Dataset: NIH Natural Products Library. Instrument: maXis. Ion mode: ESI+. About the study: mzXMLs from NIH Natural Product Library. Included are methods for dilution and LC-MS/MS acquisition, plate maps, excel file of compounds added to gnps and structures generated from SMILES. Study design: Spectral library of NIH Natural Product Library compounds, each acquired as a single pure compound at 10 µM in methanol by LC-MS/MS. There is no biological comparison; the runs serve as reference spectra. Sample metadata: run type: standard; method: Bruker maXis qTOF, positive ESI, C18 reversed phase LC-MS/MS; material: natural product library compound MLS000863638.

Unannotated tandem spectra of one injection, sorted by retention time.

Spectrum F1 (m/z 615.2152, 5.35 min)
strong (>30%): 339.0858 615.2190
medium (5-30%): 133.9871 136.0428 171.0303 234.0956 283.0710 294.0944 439.1862 500.1549 501.1675 518.1744 519.1799 565.1334

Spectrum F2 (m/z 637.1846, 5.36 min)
strong (>30%): 437.1968
medium (5-30%): 159.0157 173.0852 232.7594 270.2928 279.0769 289.0584 290.0552 340.1158 342.3365 355.8495 363.0074 380.8624 421.1399

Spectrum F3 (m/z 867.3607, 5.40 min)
strong (>30%): 453.1736
medium (5-30%): 246.1114 368.1212 370.2437 387.8031 418.2360 444.2385 452.4436 454.1757 501.7784 543.1553 653.2114 674.7040 803.1226

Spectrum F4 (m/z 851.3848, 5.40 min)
strong (>30%): 176.9925 437.1921 438.2019
medium (5-30%): 226.9534 288.9203 310.9037 348.9816 368.9159 390.8112 437.9017 611.1419 621.2452 643.2996 692.6575

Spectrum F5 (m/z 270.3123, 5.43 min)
strong (>30%): 110.1144 117.9257 156.9741 158.1983 174.9885 218.9036 226.1267 254.2522 256.7496 266.9164

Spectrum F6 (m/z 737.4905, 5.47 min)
strong (>30%): 158.9580 262.8386 320.8795 330.7334 392.9552 393.0499 401.1292 438.1732 515.1169 517.0611 565.1476 590.9380 679.4282 696.7609

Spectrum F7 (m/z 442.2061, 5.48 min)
strong (>30%): 219.0982 234.9325 247.7225 285.8470 304.1472 345.0041 365.1379 388.8392 403.1203 422.1574
medium (5-30%): 160.8607 401.2244 409.3823

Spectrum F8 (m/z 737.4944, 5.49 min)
strong (>30%): 737.5013
medium (5-30%): 133.9894 389.2708 622.1889
weak (<5%): 162.0340 297.0078 310.1711 365.8683 367.9651 449.2240 450.7819 461.1963 628.6146 679.1063

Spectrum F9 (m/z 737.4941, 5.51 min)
strong (>30%): 737.5039
weak (<5%): 129.9880 131.0385 156.9444 243.1235 311.2377 354.9303 413.0227 436.9617 437.1864 617.0961 627.3729 681.4010 719.2410

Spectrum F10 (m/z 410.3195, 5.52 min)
strong (>30%): 133.0695 163.1533 257.0912 295.8908 301.1487 320.1098 347.1739 371.1640 410.3221
medium (5-30%): 209.0523 218.9598 292.9436 372.2921

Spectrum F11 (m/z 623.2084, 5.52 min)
strong (>30%): 259.0993 274.1321 275.1342 413.2614 621.4266
medium (5-30%): 138.0655 208.0836 232.1737 260.1062 292.1353 319.7823 360.1161 370.9186 406.8091

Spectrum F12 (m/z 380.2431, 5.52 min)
strong (>30%): 119.0263 126.9852 128.9598 181.0646 230.0949 248.0829 288.2108 292.1334 308.8441 315.1545 377.1814
medium (5-30%): 329.7171

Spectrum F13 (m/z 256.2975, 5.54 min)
strong (>30%): 193.7762 212.1250 256.2945
medium (5-30%): 175.8083 237.0357

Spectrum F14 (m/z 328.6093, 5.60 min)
strong (>30%): 146.0951 160.0058 173.0299 202.0299 204.0065 206.0156 218.0992 222.0034 227.0614 243.0890 245.0635 248.0167 257.0398 288.0381

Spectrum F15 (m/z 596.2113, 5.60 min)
strong (>30%): 338.0772
medium (5-30%): 133.1009 208.0792 218.0955 236.0746 272.1445 283.0661 339.0811 462.1818 502.1735 503.1838
weak (<5%): 241.0241 260.1459 419.1808

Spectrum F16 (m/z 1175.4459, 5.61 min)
strong (>30%): 599.2304 600.2323
medium (5-30%): 338.0740 339.0805 601.2331
weak (<5%): 165.9872 360.0513 451.2168 462.1899 502.1734 503.1704 570.5630 600.3849 621.2085

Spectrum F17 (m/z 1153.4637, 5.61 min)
strong (>30%): 462.1833
medium (5-30%): 218.1036 236.0730 237.0939 272.1402 278.1231 338.0792 419.1806 462.1176 462.2473 463.1873 464.2152 520.5828 706.2115

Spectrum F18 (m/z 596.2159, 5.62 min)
strong (>30%): 338.0761
medium (5-30%): 133.1037 218.0993 241.0223 283.0693 300.1415 339.0855 419.1683 419.2014 462.1889 463.1921 502.1671 503.1889 555.2028

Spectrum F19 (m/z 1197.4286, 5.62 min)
strong (>30%): 112.9583 311.1389 318.2142 366.3021 371.1634 441.1899 621.0023 621.2095 622.2081 692.1497 834.6455 839.6843 850.2252 1015.6571

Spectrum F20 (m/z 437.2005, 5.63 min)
strong (>30%): 115.0520 157.0978 239.0711 265.0853 266.0940
medium (5-30%): 165.0708 178.0755 199.1449 209.0980 237.0933 240.0735 310.1101 352.1495 437.1967

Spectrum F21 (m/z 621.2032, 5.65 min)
strong (>30%): 289.0535 360.0557
medium (5-30%): 135.0928 158.0157 192.0045 219.0392 220.0921 234.2160 234.9964 317.0797 344.1357 405.1526 437.1903 444.1761

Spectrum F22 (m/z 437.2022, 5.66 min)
strong (>30%): 115.0548 157.0985 239.0697 240.0799 265.0891
medium (5-30%): 115.1006 133.0971 137.0336 178.0815 187.0586 221.0674 237.0889 245.0573 437.2049

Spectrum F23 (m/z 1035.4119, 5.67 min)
strong (>30%): 599.2267 600.2398
medium (5-30%): 262.0612 283.0706 317.0756 338.0749 493.1844 502.1764 592.8887 602.2474 607.6832 621.2084 621.2200 622.2151

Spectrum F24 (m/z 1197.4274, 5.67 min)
strong (>30%): 621.2097 622.2131
medium (5-30%): 325.9401 360.0576 361.0636 529.1643 599.0837 599.2258 600.2186 600.2365 600.2498 601.2480 608.4587 623.2129

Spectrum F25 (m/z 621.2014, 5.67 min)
strong (>30%): 360.0590
medium (5-30%): 146.0350 161.9807 205.0968 218.0986 242.9618 259.1406 261.0533 261.0775 289.0545 318.8252 404.1514 462.2032 499.2094

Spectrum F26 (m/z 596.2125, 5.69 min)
strong (>30%): 338.0742
medium (5-30%): 204.0036 218.0982 227.0464 229.1104 241.0228 319.0739 339.0785 377.1267 435.1199 466.1438 502.1762 503.1819 555.2309

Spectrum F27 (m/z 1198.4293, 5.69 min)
strong (>30%): 123.9398 303.0820 469.0876 478.1881 505.2664 621.2185 622.2067 623.2461 673.1230 765.7991 831.8361 894.9504 964.8182 1037.8950

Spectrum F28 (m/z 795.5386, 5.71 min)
strong (>30%): 795.5457
medium (5-30%): 306.9262 333.0642 345.3362 381.2307 392.9899 463.8559 484.8874 510.2757 540.4310 546.8117 637.3362 662.8399 741.8810

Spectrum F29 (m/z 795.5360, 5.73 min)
strong (>30%): 795.5428
medium (5-30%): 311.1104 311.1349 334.8534 343.1228 502.8929 585.2360 695.0210 710.0873 721.2471 730.8304 747.0556 771.0336 793.3486

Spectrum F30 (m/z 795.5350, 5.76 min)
strong (>30%): 795.5440
medium (5-30%): 235.0630 311.1421 313.0161 372.8751 395.0757 437.1935 481.1778 526.1279 537.3998 539.3948 545.6299 593.3386 615.7997

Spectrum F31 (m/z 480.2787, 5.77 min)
strong (>30%): 274.1056 355.1991
medium (5-30%): 133.0760 135.0787 169.0797 197.7722 218.0972 219.0994 222.1740 248.1387 273.1465 275.1080 356.2022 361.1093

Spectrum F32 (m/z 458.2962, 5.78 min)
strong (>30%): 135.0810 182.1169 234.1125
medium (5-30%): 97.1003 100.0394 105.0527 105.0717 120.0575 121.9975 152.1052 218.0825 235.1192 345.2289 355.1282

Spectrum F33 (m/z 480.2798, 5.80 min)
strong (>30%): 274.1060 355.2011
medium (5-30%): 135.0808 174.0885 275.1085 356.2037 357.2076
weak (<5%): 123.0021 123.0049 136.0847 221.7516 233.1263 337.1948 354.1617

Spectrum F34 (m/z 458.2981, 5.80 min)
strong (>30%): 135.0817 234.1151
medium (5-30%): 100.0397 103.0547 105.0690 126.9022 136.0853 182.1187 183.1195 235.1197
weak (<5%): 108.9791 119.1109 153.1155 236.1242

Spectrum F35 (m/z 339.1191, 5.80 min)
strong (>30%): 210.0694 239.0710
medium (5-30%): 135.0304 141.0711 151.0562 165.0688 177.0729 185.0823 197.9713 218.1622 263.0772 265.0954 311.1007 339.1199

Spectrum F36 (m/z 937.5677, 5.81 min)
strong (>30%): 274.1076 355.1989 480.2841 482.2795
medium (5-30%): 223.9443 251.1517 315.1436 342.0785 355.1325 355.2525 356.1985 423.7043 474.2144 481.2901

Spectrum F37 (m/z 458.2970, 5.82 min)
strong (>30%): 135.0821 182.1176 234.1131
medium (5-30%): 100.0397 120.0605 136.0852 139.0048 144.1268 183.1223 184.1304 194.9584 235.1127 237.8609 355.1251

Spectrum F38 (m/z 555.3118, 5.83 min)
strong (>30%): 121.1046 233.1068 241.9269 273.3114 289.1516 308.0749 423.8150 448.8654 553.3851
medium (5-30%): 125.9801 274.8997 290.1552 299.9271 354.8326

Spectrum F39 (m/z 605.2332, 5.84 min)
strong (>30%): 119.8724 131.9559 158.9604 176.8894 243.0901 244.0936 282.9101 285.1364 286.1471 303.1533 313.1318 331.1479 340.8391 602.3378

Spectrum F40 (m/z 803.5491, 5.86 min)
strong (>30%): 223.9857 335.8742 352.8589 369.2101 386.9685 393.0845 420.2000 429.0999 437.2936 528.1890 537.3926 539.3719 539.4073 790.8117

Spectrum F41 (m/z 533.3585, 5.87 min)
strong (>30%): 533.3624
medium (5-30%): 128.9550 217.0901 221.0049 260.1344 305.1434 316.8484 326.2308 330.9824 372.8982 449.0500 451.0810 468.1436 484.7382

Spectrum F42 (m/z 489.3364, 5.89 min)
strong (>30%): 489.3389
medium (5-30%): 98.9922 130.0648 177.0983 190.0263 225.1906 239.0960 245.9520 257.9561 263.9685 266.1395 365.1483 382.1443 419.1837

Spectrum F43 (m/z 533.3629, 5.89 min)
strong (>30%): 533.3616
medium (5-30%): 142.9415 171.0275 229.9193 259.0025 261.1176 268.9065 333.0532 343.2236 346.4057 362.9155 391.1493 491.1614 501.3545

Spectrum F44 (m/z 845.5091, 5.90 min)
strong (>30%): 196.0350 214.7505 331.1671 340.1810 357.1526 401.1635 526.1051 625.8618 691.1178 701.7115 712.1310 717.6440 807.9854 845.5168

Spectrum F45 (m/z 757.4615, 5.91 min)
strong (>30%): 757.4727
medium (5-30%): 133.9870 144.0121 170.8092 214.1242 216.9292 269.0832 427.8685 435.2737 436.2085 440.0746 462.9866 475.7627 599.9219

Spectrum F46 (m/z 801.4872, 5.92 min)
strong (>30%): 801.4971
medium (5-30%): 199.0957 244.2106 267.1668 288.1496 289.1776 338.8942 405.8177 476.8487 506.8336 537.3976 540.7416 647.1573 782.9740

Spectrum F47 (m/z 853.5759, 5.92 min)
strong (>30%): 853.5873
medium (5-30%): 128.9461 202.1007 277.2177 284.1700 393.1363 459.2171 477.8270 618.2628 658.3543 688.8961 769.1848 807.9810 851.9092

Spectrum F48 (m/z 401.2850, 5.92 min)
strong (>30%): 245.1321 283.2602 283.3419 284.2656 341.2395 401.2864
medium (5-30%): 147.1217 151.0978 154.0948 156.9816 203.0638 208.9341 247.1555 269.2693

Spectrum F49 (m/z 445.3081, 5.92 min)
strong (>30%): 140.9805 226.1746 236.9836 256.0103 316.3566 347.0770 409.2650 445.3120
medium (5-30%): 192.9432 268.8481 313.8905 323.1005 384.1590 419.1811

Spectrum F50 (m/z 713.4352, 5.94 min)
strong (>30%): 713.4412
medium (5-30%): 127.0340 135.0719 200.0911 226.9505 259.1182 266.9945 331.1820 371.1544 390.3315 391.1888 597.2486 627.1130 642.3411

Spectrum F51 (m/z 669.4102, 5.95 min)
strong (>30%): 669.4179
medium (5-30%): 135.0072 164.0543 167.0994 171.0694 199.0986 200.0985 218.0769 251.1261 325.1716 364.2936 376.7867 378.2214 527.9655

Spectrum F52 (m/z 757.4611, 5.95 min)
strong (>30%): 154.0923 175.9509 331.1784 361.1551 372.1606 383.9250 407.1794 407.2142 450.2028 489.9675 537.4052 614.8182 755.4634 757.4616

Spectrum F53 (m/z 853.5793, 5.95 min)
strong (>30%): 107.9675 197.8872 337.0925 339.2021 347.1920 451.8598 456.8531 495.0514 554.7903 736.4166 807.9811 809.0450 823.2139 825.9115

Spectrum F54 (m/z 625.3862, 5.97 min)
strong (>30%): 625.3936
medium (5-30%): 127.0346 155.0721 156.0750 185.0820 210.9555 214.1151 265.1437 271.1568 287.1609 297.8792 303.1477 416.2966 620.9821

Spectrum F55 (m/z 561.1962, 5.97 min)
strong (>30%): 165.0908 178.9999 192.9403 243.0909 244.1109 267.1113 271.1208 294.9119 303.1408 304.2472 333.0788 418.3580 432.1689 519.1594

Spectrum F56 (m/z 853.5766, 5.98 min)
strong (>30%): 246.9989 264.9137 371.1627 408.1904 457.1378 506.7885 516.1011 537.3725 543.2433 557.1316 606.2068 678.1460 710.9952 853.5828

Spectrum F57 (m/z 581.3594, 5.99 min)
strong (>30%): 581.3646
medium (5-30%): 140.0767 142.0673 171.0640 186.8707 215.0862 287.1509 315.8574 344.8518 347.1645 469.2503 481.1650 509.2589
weak (<5%): 541.0652

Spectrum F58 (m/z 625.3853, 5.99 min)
strong (>30%): 625.3913
medium (5-30%): 118.0683 151.0903 171.0614 200.1079 274.1441 391.1416 405.2762 406.1943 435.9587 561.3299 608.1686 609.7501 622.4366

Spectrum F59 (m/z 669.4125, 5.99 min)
strong (>30%): 292.9124 318.9138 342.8626 354.0227 371.1753 372.3490 412.3548 441.8128 477.4699 480.7940 504.7697 537.3725 663.3679 667.3826

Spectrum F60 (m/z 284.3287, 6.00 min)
strong (>30%): 180.0808 181.0749 195.0860 284.3311
medium (5-30%): 197.1709 205.0767 208.0575 240.0449 251.0789

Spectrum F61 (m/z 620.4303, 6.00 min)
strong (>30%): 133.0944 135.0048 164.0924 170.9339 273.9333 291.0829 357.1453 371.1210 371.1670 376.8521 397.1159 458.1426 470.3901 506.1793

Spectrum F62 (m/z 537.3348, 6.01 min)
strong (>30%): 537.3387
medium (5-30%): 112.0800 127.0321 156.0751 171.0679 200.1051 215.0862 226.7436 230.1217 246.1021 371.1609 401.2157 483.2018 532.6678

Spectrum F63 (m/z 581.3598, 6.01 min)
strong (>30%): 581.3625
medium (5-30%): 107.9674 123.1169 126.0046 132.1044 156.0751 158.0856 170.0893 219.1126 222.9682 259.1053 262.0997 371.1696 411.1393

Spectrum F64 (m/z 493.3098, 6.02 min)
strong (>30%): 493.3150
medium (5-30%): 111.0436 112.0484 140.9545 142.0625 171.0635 207.1111 256.9823 306.1493 330.1649 332.9118 348.8106 357.1454 383.1624

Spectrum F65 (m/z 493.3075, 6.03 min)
strong (>30%): 127.0389 129.0524 134.9980 156.0752 159.0883 187.1058 244.0396 287.1472 305.0465 331.0481 365.1421 373.1410 387.1491 421.1721

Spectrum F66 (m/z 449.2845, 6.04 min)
strong (>30%): 449.2856
medium (5-30%): 118.0684 164.9734 187.0941 214.9346 226.2166 234.9018 236.9898 239.0748 337.1818 338.1912 371.1674 387.1538 394.6690

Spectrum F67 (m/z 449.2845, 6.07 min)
strong (>30%): 129.9924 220.9403 222.9685 236.9409 236.9974 291.2257 351.1605 383.0989 402.2853 405.1686 415.0068 420.1884 423.1679 449.2871

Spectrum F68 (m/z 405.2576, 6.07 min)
strong (>30%): 134.0764 153.0466 169.0269 180.0909 283.2583 284.2693 293.1411 307.1499 405.2634
medium (5-30%): 387.1649

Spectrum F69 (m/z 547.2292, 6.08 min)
strong (>30%): 432.1725 433.1749
medium (5-30%): 242.0863 243.0929 285.1403 303.1503 416.1397 417.1461 434.1791
weak (<5%): 244.0948 286.1432 304.1538

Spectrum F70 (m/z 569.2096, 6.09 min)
strong (>30%): 138.0514 154.0875 203.0413 226.9567 257.1294 303.1527 315.3628 371.1660 421.2335 432.1714 454.1560 472.1802 509.2699 523.0839

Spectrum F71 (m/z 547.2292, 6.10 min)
strong (>30%): 432.1722 433.1730
medium (5-30%): 242.0853 243.0911 285.1382 303.1498 416.1399 417.1444
weak (<5%): 244.0957 286.1429 304.1520 390.1285 418.1530 434.1765

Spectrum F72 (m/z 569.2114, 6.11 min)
strong (>30%): 158.9576 174.0445 226.9504 227.1093 265.1049 285.1302 305.1749 313.1360 357.1603 372.9753 383.1139 432.1798 454.1487 473.1785

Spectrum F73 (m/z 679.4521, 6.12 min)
strong (>30%): 158.9677 478.1661 679.4584
medium (5-30%): 140.0673 177.1222 306.1422 307.9383 365.1486 371.1600 389.1838 545.0679 596.5625 623.7676 675.3501

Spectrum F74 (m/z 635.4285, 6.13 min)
strong (>30%): 122.8387 158.9601 175.0384 182.9061 184.8844 224.9489 239.0346 265.0943 322.1493 351.8465 379.7399 420.1797 571.0762 591.4304

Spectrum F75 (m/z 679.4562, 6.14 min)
strong (>30%): 336.2610 338.8390 352.9151 357.1614 365.1413 371.1729 372.1570 375.2003 473.1871 565.0660 677.3325 679.4583
medium (5-30%): 473.2910 493.2105

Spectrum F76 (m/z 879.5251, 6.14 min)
strong (>30%): 227.9499 243.0914 365.0078 365.1377 366.1419 366.2942 371.1641 386.1742 428.3582 436.9317 520.8277 537.3932 538.3975 563.2271

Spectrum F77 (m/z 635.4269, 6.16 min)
strong (>30%): 212.9782 234.1184 252.0988 298.2712 321.1465 345.1738 366.1370 371.1750 373.1601 415.1283 422.1897 528.2399 557.0898 635.4270

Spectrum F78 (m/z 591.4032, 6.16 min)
strong (>30%): 121.0016 196.0994 203.0752 222.9594 231.0648 300.8272 357.1501 359.8891 371.1712 375.1852 388.2032 389.2549 401.7982 547.1288

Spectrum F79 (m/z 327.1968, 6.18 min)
strong (>30%): 136.0151 156.0031 161.9631 186.2267 234.0150 238.0696 240.1038

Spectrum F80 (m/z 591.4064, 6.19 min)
strong (>30%): 231.0709 237.0021 250.1780 320.2307 330.9793 356.8900 371.1702 389.7263 504.2920 591.4079
medium (5-30%): 125.1170 349.1827 372.1728 548.1071

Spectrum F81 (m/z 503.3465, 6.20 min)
strong (>30%): 119.9967 216.0508 237.0603 259.9199 284.9558 328.3918 367.1446 379.1666 383.1582 428.2434 435.1435 459.2770 475.2334 483.3029

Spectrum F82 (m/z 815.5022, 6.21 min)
strong (>30%): 220.9284 288.1464 362.3325 371.1982 372.1574 388.1288 413.7832 465.8734 535.2068 537.4058 538.4044 567.3304 771.4444 813.2797

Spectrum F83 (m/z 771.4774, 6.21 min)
strong (>30%): 771.4770
medium (5-30%): 209.0809 216.9293 226.9438 279.9151 316.6648 331.1785 419.2016 483.0098 537.3951 553.3289 561.1184 577.1047 703.8021

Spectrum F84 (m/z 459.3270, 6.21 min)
strong (>30%): 425.2256 459.3275
medium (5-30%): 161.1232 215.1419 235.0269 239.0903 280.0750 293.3148 295.1891 296.8671 300.1718 301.1657 371.1828 433.9420

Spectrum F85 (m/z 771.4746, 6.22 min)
strong (>30%): 771.4827
medium (5-30%): 140.9096 229.1024 282.8228 313.1292 319.1771 331.1997 343.1761 439.1439 597.1512 611.0831 685.3828 735.2018 761.1633

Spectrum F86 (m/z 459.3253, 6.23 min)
strong (>30%): 459.3303
medium (5-30%): 120.8637 232.2765 259.9422 270.9800 337.1889 358.1731 371.1635 379.0773 389.1606 433.1999 434.1682 452.9646 455.7519

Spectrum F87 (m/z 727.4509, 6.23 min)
strong (>30%): 727.4587
medium (5-30%): 170.0894 250.2031 271.8949 291.7487 301.2124 335.1272 371.1613 372.1611 455.8751 479.2551 494.9716 557.7664 725.6916

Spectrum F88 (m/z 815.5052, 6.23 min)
strong (>30%): 171.0798 371.1685 479.2551 537.3953 538.3973 538.4076
medium (5-30%): 175.9588 362.9311 373.1716 405.0882 538.4807 539.4025 552.9120 815.5043

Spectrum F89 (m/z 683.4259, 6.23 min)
strong (>30%): 683.4318
medium (5-30%): 111.0415 139.0775 182.0512 183.0947 200.1052 233.1327 237.7993 302.1507 331.1747 420.8003 432.1681 541.1304 628.8585

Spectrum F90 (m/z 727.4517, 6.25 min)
strong (>30%): 727.4601
medium (5-30%): 119.0500 227.1369 271.1388 302.1445 362.1994 415.2009 513.7164 544.9843 613.2789 616.1558 617.8466 642.3742 725.6000

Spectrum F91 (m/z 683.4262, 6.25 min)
strong (>30%): 683.4360
medium (5-30%): 127.0343 139.0727 216.9202 301.1480 365.1371 371.1709 419.1685 463.2518 505.7987 551.3683 597.3140 679.4683 680.4316
